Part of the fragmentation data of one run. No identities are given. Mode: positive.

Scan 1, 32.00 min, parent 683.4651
dominant, 25-100% | 95.0788 97.0919 109.0990 133.0829 276.1598 291.7336 295.6883 297.2730 298.2815 309.1993 383.3566 393.2002 429.0870 667.5174 672.4690 680.9871 681.4676 683.4623

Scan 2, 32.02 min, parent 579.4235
dominant, 25-100% | 117.0903 133.0845 309.1914 313.3083 353.2113 357.3366
intermediate, 5-25% | 265.1648 269.2837 283.1760 314.3179 327.2004 358.3375 371.2227 397.2389 419.3722 441.2660 450.2715 547.3292

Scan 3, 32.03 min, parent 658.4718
dominant, 25-100% | 97.0976 111.1159 117.0885 133.0828 265.1638 309.1943 339.3234 340.3242 353.2163 376.7919 383.3509 524.8251 639.4959 649.9556 650.4518 650.9579 652.4298 656.5169

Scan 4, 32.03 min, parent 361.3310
dominant, 25-100% | 106.0659 108.0536 115.0485 120.0832 126.0594 262.1404 264.1299 305.1536 306.2684 314.1114 318.1158 330.2396 332.3154 335.2483 343.2403 344.1500 345.1537 359.2344

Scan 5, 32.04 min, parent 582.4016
dominant, 25-100% | 117.0909 133.0870 265.1640 309.1886 313.3089 314.3080 357.3334 377.2138 397.2437
intermediate, 5-25% | 283.1774 333.1901 353.2155 358.3385 371.2289 421.2351 450.7726 547.3351 569.3154

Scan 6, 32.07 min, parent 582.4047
dominant, 25-100% | 117.0902 133.0845 309.1858 313.3102 314.3063 353.2166 357.3336 377.2071 450.7721 547.3284
intermediate, 5-25% | 97.0989 265.1690 269.2751 283.1778 283.2519 358.3339 397.2410 459.2779

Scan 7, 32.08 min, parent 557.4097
dominant, 25-100% | 117.0869 133.0848 283.1749 289.1581 309.1951 313.3067 357.3319 371.2214 377.2138 428.2613 503.3063 539.4044 547.3215 554.5411 555.5443
intermediate, 5-25% | 265.1676 397.2401 441.2717

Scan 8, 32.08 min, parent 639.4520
dominant, 25-100% | 117.0899 133.0837 283.2595 291.2165 311.2927 339.3210 349.2559 407.3004 465.3394
intermediate, 5-25% | 115.0748 118.0897 262.1873 273.1841 297.2805 350.2617 383.3481 523.3859 563.3700

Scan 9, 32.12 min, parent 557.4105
dominant, 25-100% | 111.1154 117.0893 133.0844 283.1732 309.1889 313.3091 327.1987 353.2158 357.3341 377.2117 397.2350 428.2594 547.3283 554.5433 557.4025
intermediate, 5-25% | 265.1599 371.2249 459.2765

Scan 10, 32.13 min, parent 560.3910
dominant, 25-100% | 117.0881 133.0853 265.1612 283.1732 309.1897 313.3136 333.1862 357.3300
intermediate, 5-25% | 89.0526 314.3132 327.1981 353.2097 377.2121 428.2512 503.3008 525.2901 547.3353 557.3975

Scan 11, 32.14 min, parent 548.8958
dominant, 25-100% | 296.3272 297.2766 298.3393 299.3472 546.5054
intermediate, 5-25% | 128.0709 133.1020 145.1119 275.1710 291.2320 292.2360 294.3078 336.2824 383.3098 403.2241 486.2180 533.3807 548.8947

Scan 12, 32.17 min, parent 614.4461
dominant, 25-100% | 95.0798 111.1123 133.0835 283.1718 285.2773 309.1893 339.3247 353.2175 373.1830 383.3464 397.2453 415.2501 485.3106 591.3500 594.4460 595.4772 612.5103 614.4543

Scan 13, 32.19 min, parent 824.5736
dominant, 25-100% | 824.5644
intermediate, 5-25% | 117.0951 133.0880 171.1430 269.7226 284.7162 291.2137 308.1877 309.2779 313.7414 328.7537 342.7502 357.7627 440.3013 574.3655 662.4141 698.9049 808.5234

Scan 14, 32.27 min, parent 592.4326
dominant, 25-100% | 95.0829 109.1065 111.1182 133.0848 265.1697 283.1717 295.3063 309.1891 327.2005 339.3208 353.2223 371.2251 383.3441 397.2439 459.2814 590.4158
intermediate, 5-25% | 305.1432 450.2674

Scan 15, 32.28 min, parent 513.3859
dominant, 25-100% | 117.0890 133.0864 177.1042 283.1682 309.1886 313.3026 327.2197 357.3321 384.7350 459.2870 471.1051 472.1054 473.1069 495.3888 503.2866 504.3098
intermediate, 5-25% | 314.3283 377.2189

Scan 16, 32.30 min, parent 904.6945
dominant, 25-100% | 97.0592 117.0897 262.1526 300.7197 309.1912 319.7500 322.7166 366.8834 367.2545 401.2651 419.2519 424.3194 425.7739 465.3372 525.4309 541.4317 621.3890 798.5715

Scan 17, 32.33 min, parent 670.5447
dominant, 25-100% | 287.2556 670.5385
intermediate, 5-25% | 133.0910 283.2700 288.2570 292.7211 299.7389 301.2728 302.2733 345.2975 363.3084 403.3448 560.3564 618.3901 653.5092 654.5165 655.4942 668.6039

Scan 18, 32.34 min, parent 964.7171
dominant, 25-100% | 964.7078
intermediate, 5-25% | 133.0848 309.1869 947.6921 948.6847 948.9022 949.6992
minor, 0-5% | 113.0575 269.1851 338.2297 350.7495 353.2048 357.3300 386.8110 417.2432 515.3488 736.4446 960.3073

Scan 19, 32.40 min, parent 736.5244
dominant, 25-100% | 117.0867 284.7257 291.2219 736.5180
intermediate, 5-25% | 227.1871 276.2062 283.2669 307.2366 309.2805 311.3412 314.2380 328.7469 351.2540 381.2810 426.9751 453.3555 456.8039 734.5881

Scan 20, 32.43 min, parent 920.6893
dominant, 25-100% | 131.0743 313.3078 904.6443 905.6736
intermediate, 5-25% | 118.0922 133.0793 303.1853 307.1561 371.0895 396.8415 399.2524 418.8362 498.9210 514.3148 546.5560 564.5542 659.5559 814.2365

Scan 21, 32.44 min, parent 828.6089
dominant, 25-100% | 828.6059
intermediate, 5-25% | 95.0849 171.1287 275.1523 295.2505 311.2079 311.2812 326.1109 341.3273 342.3433 415.8251 435.8356 471.0927 523.3837 529.3701 798.5413 813.6366 815.6234

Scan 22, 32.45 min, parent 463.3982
dominant, 25-100% | 297.2805
intermediate, 5-25% | 98.9468 105.0665 133.1012 228.1893 296.9532 342.2834 343.2503 387.2733 413.3420 423.1389 425.4396 429.3279 431.3635 444.3285 447.4300 460.3769 461.3160

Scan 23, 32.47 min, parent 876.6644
dominant, 25-100% | 471.0996 861.6349
intermediate, 5-25% | 115.0746 131.0653 172.1044 283.3050 302.2053 311.3195 314.3083 315.7049 337.2516 341.3434 357.3332 486.3062 540.3155 591.4908 636.3771 860.6227

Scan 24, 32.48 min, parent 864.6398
dominant, 25-100% | 101.0510 119.0446 277.2250 290.2610 311.3399 341.2474 342.3374 343.3577 375.3846 385.3065 390.3349 449.2350 462.0619 471.0954 527.2969 762.5898 848.6224 849.6429

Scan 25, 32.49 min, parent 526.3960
dominant, 25-100% | 285.2761 286.2745 327.1990 507.4267 523.6019 524.6022
intermediate, 5-25% | 133.0864 257.2451 270.3215 283.1770 315.2911 329.3009 353.2099 391.3960 431.3695 450.3777 508.4506 524.4094

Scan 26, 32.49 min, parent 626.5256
dominant, 25-100% | 301.2677 302.2756 609.4879
intermediate, 5-25% | 136.0400 262.1924 283.1674 292.7180 301.7177 312.2941 319.2727 359.3152 405.1220 415.2429 610.4922 611.4502 623.4615 624.4910 624.6252

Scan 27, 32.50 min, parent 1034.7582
dominant, 25-100% | 1034.7485
intermediate, 5-25% | 133.0918 1017.7260
minor, 0-5% | 55.0796 89.0549 101.0570 117.0708 131.0783 309.1794 353.2410 404.2816 464.7127 479.1652 579.2004 727.3812 952.6450 973.7823 1019.7060

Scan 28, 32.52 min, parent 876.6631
dominant, 25-100% | 471.1038 473.0989 860.6480 861.6407 876.6520
intermediate, 5-25% | 117.0882 133.0880 309.0421 309.2714 313.2993 327.1801 341.2204 355.2050 357.3805 441.2659 453.8170 472.0832 485.2802

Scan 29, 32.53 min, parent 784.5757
dominant, 25-100% | 784.5759
minor, 0-5% | 101.0523 171.1298 285.7128 291.2247 311.3283 312.3243 361.7466 369.3646 391.2828 417.3984 426.8781 485.4237 615.8116 750.3686 768.5511 769.5878 771.5803

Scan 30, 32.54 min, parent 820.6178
dominant, 25-100% | 107.0765 133.0881 135.0744 262.1240 298.7285 311.3425 389.3297 692.4579 803.5797 804.5805
intermediate, 5-25% | 281.1711 293.2291 369.3596 443.2620 615.1808 808.3944 816.0991 816.3386

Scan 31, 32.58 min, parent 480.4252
dominant, 25-100% | 271.2593 329.2968 439.1378 463.3959
intermediate, 5-25% | 103.0683 111.1287 117.0885 283.1748 330.2956 347.2964 387.3364 405.3572 440.1413 441.1399 464.3925 465.4058 478.4283 480.4236

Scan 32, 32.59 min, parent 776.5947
dominant, 25-100% | 776.5843
intermediate, 5-25% | 647.4309 759.5655 760.5620
minor, 0-5% | 121.0606 133.0806 261.2126 277.2218 278.2200 289.2643 311.3276 341.1784 341.3284 349.2738 389.3419 648.4305 649.4371 761.5480

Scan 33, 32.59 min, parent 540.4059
dominant, 25-100% | 537.6118 538.6004
intermediate, 5-25% | 115.0749 283.2597 291.2034 327.1986 331.2576 407.3056 408.2908 417.4198 424.1283 429.2789 494.4587 503.3739 523.4382 527.3413 538.3503 540.4069

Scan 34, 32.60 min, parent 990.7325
dominant, 25-100% | 109.1018 113.0561 117.0915 119.0697 282.3102 331.2560 423.1356 601.6785 739.4026 779.4987 847.9252 854.8345 859.5138 950.6323 964.7151 973.7418 974.7021 982.0799

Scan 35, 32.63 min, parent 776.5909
dominant, 25-100% | 776.5851
intermediate, 5-25% | 647.4351 759.5660 760.5621
minor, 0-5% | 119.0484 121.0596 133.0819 277.2174 341.3367 389.3433 390.3341 399.3729 427.3990 535.3033 604.3883 648.4388 649.4379 761.5625

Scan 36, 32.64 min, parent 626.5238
dominant, 25-100% | 301.2716 302.2764 359.3138 609.4913 626.5162
intermediate, 5-25% | 109.0926 117.0792 131.1085 283.2495 303.2878 319.2825 377.3114 404.1235 415.2481 417.3673 435.3484 610.4899 624.4944

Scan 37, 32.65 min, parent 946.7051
dominant, 25-100% | 97.0963 112.1168 133.1151 137.1273 264.2046 360.2724 408.2928 437.1602 486.3534 539.3546 595.2031 736.4688 854.6022 930.6724 930.8456 931.7249 932.7335 946.6996

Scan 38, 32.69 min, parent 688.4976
dominant, 25-100% | 431.0856 461.3189 559.3804 560.3871 635.4132 636.4137 671.5032 672.5092
intermediate, 5-25% | 361.0244 421.2971 429.0825 430.0846 432.0859 447.2521 617.3968 618.4022 653.4252 686.1958

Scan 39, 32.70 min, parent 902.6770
dominant, 25-100% | 109.1025 115.0697 278.8094 287.0521 448.1851 455.8087 532.4614 558.4311 575.3193 673.4751 855.9077 882.6518 886.6880 887.6690 888.0009 888.6506 889.6287 899.2268

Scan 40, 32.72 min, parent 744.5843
dominant, 25-100% | 727.5537 744.5803
intermediate, 5-25% | 728.5576
minor, 0-5% | 117.0861 133.0843 269.2825 309.1940 313.3071 314.3123 353.2161 357.3326 358.3344 397.2396 441.2666 503.3024 504.3040 639.4986 729.5605

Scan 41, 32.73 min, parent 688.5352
dominant, 25-100% | 559.3802 671.5072 688.5335
intermediate, 5-25% | 121.0610 429.0890 430.0907 431.0879 447.2552 461.3248 560.3837 635.4147 672.5078 686.1969
minor, 0-5% | 356.0651 357.0706 432.0872 636.4161 653.4269

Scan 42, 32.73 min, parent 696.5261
dominant, 25-100% | 696.5209
intermediate, 5-25% | 171.1387 683.5350 693.4468 694.4531
minor, 0-5% | 109.1027 227.1974 228.1978 283.3026 303.2132 309.2737 311.2877 357.3513 360.2854 479.2910 675.3991 676.4012 679.5063

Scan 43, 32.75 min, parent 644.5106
dominant, 25-100% | 403.2268 515.3535 516.3560 627.4772 644.5051
intermediate, 5-25% | 121.0642 404.2350 517.3566 628.4811
minor, 0-5% | 105.0709 133.0804 147.0849 277.2167 278.2261 321.2385 389.3398 409.3028 629.5081

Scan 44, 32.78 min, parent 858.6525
dominant, 25-100% | 117.0851 842.6136 843.6383 844.6187 858.6646
intermediate, 5-25% | 95.0861 133.0800 268.1646 280.7124 308.9383 309.2051 312.3638 329.1247 581.1259 623.4778 653.3501 679.4474 833.4565

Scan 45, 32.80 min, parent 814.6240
dominant, 25-100% | 798.5932 814.6187
intermediate, 5-25% | 133.0831 383.3440 797.5862 799.6204 800.6137
minor, 0-5% | 111.1136 265.1493 309.1927 331.7198 339.3489 425.3395 491.3793 509.4085 548.3278 753.5563 811.9026

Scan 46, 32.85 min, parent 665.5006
dominant, 25-100% | 117.0832 291.2134 341.3405 349.2540 407.2955 662.4869 663.4871
intermediate, 5-25% | 115.0723 271.2015 292.2110 311.2965 350.2632 399.3790 465.3319 541.4150 561.3419 599.4675 639.4520

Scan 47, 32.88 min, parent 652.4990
dominant, 25-100% | 639.5025 652.4951
intermediate, 5-25% | 133.0815 309.2774 311.2870 313.3062 357.3406 415.2472
minor, 0-5% | 101.0564 227.1995 309.1937 327.2016 353.2127 371.2207 551.4464 595.4772 649.4465 650.4646

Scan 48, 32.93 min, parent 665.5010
dominant, 25-100% | 117.0920 291.2111 349.2555 350.2533 407.2941 465.3407 482.3705 662.4904 663.4819
intermediate, 5-25% | 115.0772 270.7046 309.2413 367.2675 408.3134 425.3149 487.3155 523.3823 540.4130

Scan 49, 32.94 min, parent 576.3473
dominant, 25-100% | 573.4268 574.4283 576.3559
intermediate, 5-25% | 105.0729 109.0910 122.0667 267.2029 291.1968 326.6776 362.2849 397.3033 465.1768 559.3212 561.4175
minor, 0-5% | 279.0045 472.3996 530.3441 541.3433

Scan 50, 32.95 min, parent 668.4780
dominant, 25-100% | 117.0893 285.2793 291.2117 329.3058 349.2506 389.2541 407.3013 429.2784 447.2955 479.3889 519.4247 545.3646 653.5118 654.5208
intermediate, 5-25% | 465.3393 466.3352 505.3405 621.4095

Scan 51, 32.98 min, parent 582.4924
dominant, 25-100% | 315.2876 373.3231
intermediate, 5-25% | 131.1031 257.2497 271.6992 283.1033 285.2744 316.2832 333.2835 334.3027 371.2246 374.3288 507.4268 563.5162 565.4677 566.4724 579.4166 580.4742

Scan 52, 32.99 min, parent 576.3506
dominant, 25-100% | 573.4310 574.4344
minor, 0-5% | 100.1090 106.0729 109.1071 271.2047 298.3543 314.2781 345.0788 445.4114 457.3315 490.4215 512.3108 532.4160 535.0750 560.3255 573.1868 574.1874

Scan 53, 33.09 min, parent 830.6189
dominant, 25-100% | 311.2933 312.3005 830.6160
intermediate, 5-25% | 313.2953 441.2581 545.3792 814.5808 815.5997
minor, 0-5% | 101.0911 278.2185 297.2701 387.8690 440.1251 505.3314 539.6148 650.8410 777.0216 814.7930

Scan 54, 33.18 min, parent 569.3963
dominant, 25-100% | 569.4010
intermediate, 5-25% | 551.4502
minor, 0-5% | 105.0961 283.1742 284.1572 313.3152 327.2064 371.2478 411.3577 435.3304 507.3974 507.5209 528.5057 552.4568 554.4291 562.3762 567.3884 567.6409

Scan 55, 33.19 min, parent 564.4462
dominant, 25-100% | 118.0851 282.2078 298.3438 299.3541 309.2745 311.2876 312.2970 320.1319 412.1967 439.1292 453.3416 499.2679 525.3499 533.4529 551.4848 561.3727 562.3875 562.5332

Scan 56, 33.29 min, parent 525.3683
dominant, 25-100% | 525.3732
intermediate, 5-25% | 522.5911 523.5931
minor, 0-5% | 130.1525 256.8501 259.1160 269.1032 270.1908 283.1667 327.2113 328.1974 359.2906 419.3557 507.4290 507.8296 508.4352 509.4067 523.3883

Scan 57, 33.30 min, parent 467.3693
dominant, 25-100% | 467.3691
intermediate, 5-25% | 95.0723 107.0830 282.3326 284.1701 295.1272 296.1525 301.2550 336.2004 338.1386 370.2776 424.1888 425.4511 433.3685 448.4740 451.3596
minor, 0-5% | 393.1832 465.3281

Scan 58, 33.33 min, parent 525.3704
dominant, 25-100% | 525.3730
intermediate, 5-25% | 522.5961 523.5883
minor, 0-5% | 111.1173 130.1728 133.0835 263.1088 285.1788 298.3472 313.3161 327.2048 459.4196 505.4180 507.4135 508.4238 509.4371 521.6188 523.3676

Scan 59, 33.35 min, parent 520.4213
dominant, 25-100% | 109.1006 268.2981 270.3155 271.3150 287.2617 288.0974 309.3653 311.2658 312.1225 313.3091 347.1752 348.2011 403.2331 419.3471 456.3412 504.3785 507.4264 518.4596

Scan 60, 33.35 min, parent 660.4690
dominant, 25-100% | 660.4652
intermediate, 5-25% | 270.7044 273.2092 281.2145 283.2642 293.7476 295.1961 311.2933 317.2167 347.2120 459.2876 477.2689 509.3316 640.4959 641.4966 657.5175 658.4990 658.8953

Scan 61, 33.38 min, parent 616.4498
dominant, 25-100% | 616.4501
intermediate, 5-25% | 415.2558 613.4624 614.4627 614.5344
minor, 0-5% | 105.0773 130.1733 281.1776 289.2105 295.1753 310.2978 333.1834 413.3344 416.2507 467.2709 596.4878 606.4993 613.7425

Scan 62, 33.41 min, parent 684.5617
dominant, 25-100% | 301.2783 429.0851 667.5262 684.5526
intermediate, 5-25% | 281.1974 302.2040 302.2724 302.7018 317.2119 329.2999 355.0634 356.0631 359.3206 375.2011 430.1076 521.2844 666.4962 682.7598

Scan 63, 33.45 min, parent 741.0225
dominant, 25-100% | 107.0738 117.0869 282.2246 290.2267 290.7201 291.2163 291.7707 309.2763 311.2911 357.3250 361.2122 431.3838 461.2704 465.3340 523.3781 679.4542 727.5431 737.5195

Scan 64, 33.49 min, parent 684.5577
dominant, 25-100% | 301.2687 429.0836 667.5345
intermediate, 5-25% | 258.1924 273.2796 280.1978 302.2849 302.6967 331.2336 356.0640 359.3156 360.3088 447.3292 475.4078 542.4444 621.4230 668.5354 682.5696

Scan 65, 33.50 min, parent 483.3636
dominant, 25-100% | 481.3479 483.3647
minor, 0-5% | 283.1704 310.2689 312.2995 313.1845 313.3100 315.3021 336.1118 395.3015 440.1377 444.2991 465.3393 466.3867 480.4367 480.5511 480.9752 481.7970

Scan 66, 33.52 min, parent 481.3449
dominant, 25-100% | 481.3466
intermediate, 5-25% | 311.2907 312.2909
minor, 0-5% | 99.0331 283.1737 283.2798 284.1656 313.3093 329.0476 357.2041 439.1715 441.1363 463.3749 464.3298 478.3258 478.8407 479.3332 479.4127

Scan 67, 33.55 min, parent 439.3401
dominant, 25-100% | 439.3377
intermediate, 5-25% | 437.2503
minor, 0-5% | 91.0461 93.0605 133.0885 270.2419 292.1629 326.2226 332.3030 336.1069 367.2648 382.3638 399.2076 410.4524 419.3737 421.3587 434.1359 436.9660

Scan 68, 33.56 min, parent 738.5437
dominant, 25-100% | 117.0902 283.2573 287.2014 287.6966 291.2106 309.2833 313.7406 316.2461 316.7303 345.7520 407.3064 408.3206 411.3571 523.3858 564.4238 735.5427 736.5637 738.5370

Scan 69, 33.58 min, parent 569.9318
dominant, 25-100% | 99.0843 115.0856 117.0891 309.2328 311.2834 312.2981 313.2934 318.2220 327.2097 357.3505 371.2208 389.3115 411.2652 551.4341 552.4250 553.4258 567.4450 567.5590

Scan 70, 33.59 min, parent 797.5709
dominant, 25-100% | 278.2039 292.7227 293.2272 295.1971 300.2206 302.2069 314.7305 315.2316 315.7265 317.2121 345.1869 359.3793 361.2315 469.8053 479.3537 563.3695 692.4479 717.4011

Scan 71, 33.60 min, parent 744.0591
dominant, 25-100% | 117.0981 264.2019 293.2110 335.7539 349.2610 424.3123 545.3496 547.3329 727.5433 741.5428
intermediate, 5-25% | 97.0581 273.2118 290.7260 292.2216 350.7560 681.4916 728.5489 737.4951

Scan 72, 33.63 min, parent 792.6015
dominant, 25-100% | 130.1607
intermediate, 5-25% | 117.0821 131.1605 274.1894 298.1703 311.3312 346.8051 367.7502 377.2678 400.3622 429.2687 443.3968 456.3203 488.4117 566.4382 659.5067 732.7599 792.5978

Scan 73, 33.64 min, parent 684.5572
dominant, 25-100% | 301.2720 359.3174 429.0897 667.5373 684.5587
intermediate, 5-25% | 101.0547 330.3075 356.0702 359.0294 361.0284 430.1005 431.0821 440.1990 475.3999 664.4562 665.4532 668.5275 682.5441

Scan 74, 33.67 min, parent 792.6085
dominant, 25-100% | 130.1580
intermediate, 5-25% | 131.1625 341.3381 389.2675 792.5968
minor, 0-5% | 91.0561 273.0675 285.3025 317.1913 342.3438 352.2592 369.3807 377.3599 390.2444 421.2916 451.1882 503.2976 663.4255

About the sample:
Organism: Streptomyces fradiae
Instrument: micrOTOF-Q II
This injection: insecticidal activity class: A; extract: ethyl acetate; material: bacterial culture extract; medium: A1 liquid medium; method: C18 reverse phase, ESI positive, micrOTOF-Q II
Study: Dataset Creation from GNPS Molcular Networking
